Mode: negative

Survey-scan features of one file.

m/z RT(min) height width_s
94.981 0.34 1.5e6 8
885.557 1.43 2.9e6 12
788.552 1.45 1.1e6 14
766.547 1.48 1.0e6 48
764.531 1.48 6.0e5 29
654.306 1.50 9.1e5 12
722.518 1.50 6.2e5 36
820.577 1.53 1.7e6 50
846.595 1.53 9.9e5 44
868.579 1.53 8.0e5 33
870.594 1.53 7.1e5 35
842.564 1.53 7.0e5 33
818.561 1.53 6.8e5 36
255.233 1.55 1.8e6 29
374.246 1.55 1.7e6 26
283.265 1.55 1.4e6 20
792.546 1.55 8.1e5 39
763.568 1.66 6.2e5 45
157.124 1.98 9.5e5 21
171.139 2.03 6.3e5 36
333.092 2.05 1.3e6 31
192.049 2.06 1.4e6 30
157.124 2.06 9.3e5 6
242.177 2.10 6.8e5 19
143.108 2.11 7.7e5 26
129.092 2.16 8.3e5 23
481.102 2.24 8.2e5 23
421.080 2.29 1.0e6 14
405.086 2.29 9.7e5 14
115.077 2.34 9.6e5 18
483.117 2.67 2.3e7 53
482.121 2.67 5.3e6 56
272.042 2.67 8.0e5 18
144.030 2.69 3.5e6 11
204.052 2.69 1.3e6 32
115.077 2.69 5.8e5 14
467.086 2.74 7.5e5 23
259.031 2.76 2.3e6 28
452.095 2.76 9.0e5 44
144.030 2.77 3.8e6 6
84.009 2.77 1.9e6 32
395.101 2.82 5.7e5 17
423.096 2.89 1.0e7 20
422.100 2.89 2.5e6 21
205.036 2.89 1.6e6 29
391.070 2.89 1.0e6 21
121.030 2.89 5.7e5 39
161.046 2.94 6.3e5 24
259.046 3.04 1.3e6 15
103.004 3.17 7.1e5 6
117.019 3.19 2.7e6 17
161.010 3.19 2.0e6 26
135.030 3.22 2.1e6 35
379.070 3.22 1.3e6 20
103.004 3.24 1.3e6 5
115.004 3.24 1.1e6 6
75.009 3.27 5.8e5 6
99.009 3.29 1.3e6 55
145.015 3.32 8.2e6 36
203.020 3.32 3.4e6 24
407.065 3.34 1.0e6 16
117.019 3.57 1.5e6 13
111.009 3.57 1.2e6 84
75.009 3.79 5.3e6 6
469.102 3.94 2.0e7 42
749.145 3.94 6.1e5 24
451.091 3.96 5.1e6 45
468.105 3.96 4.3e6 41
450.095 3.96 1.3e6 43
75.009 4.04 1.9e7 6
99.009 4.04 9.6e5 7
178.051 4.07 2.2e6 33
103.004 4.09 1.0e7 27
363.075 4.09 9.1e6 42
89.025 4.09 6.9e6 7
362.079 4.09 2.2e6 42
277.021 4.09 1.3e6 24
468.118 4.09 6.5e5 68
75.009 4.12 1.9e7 15
161.009 4.19 2.0e6 10
99.009 4.24 1.5e6 12
407.065 4.26 1.5e6 31
89.025 4.26 1.8e7 15
73.030 4.31 1.1e6 30
161.009 4.36 3.2e6 10
117.019 4.39 2.2e7 36
221.031 4.39 1.6e7 37
189.004 4.39 8.1e6 27
443.069 4.39 8.1e6 31
379.016 4.39 2.6e6 19
411.043 4.39 2.1e6 21
287.041 4.39 6.2e5 33
451.055 4.41 1.2e7 28
450.058 4.41 3.0e6 26
437.075 4.41 1.5e6 44
420.048 4.41 7.2e5 41
393.049 4.41 6.6e5 55
389.018 4.41 6.2e5 25
379.070 4.41 5.6e5 28
89.025 4.41 1.9e7 9
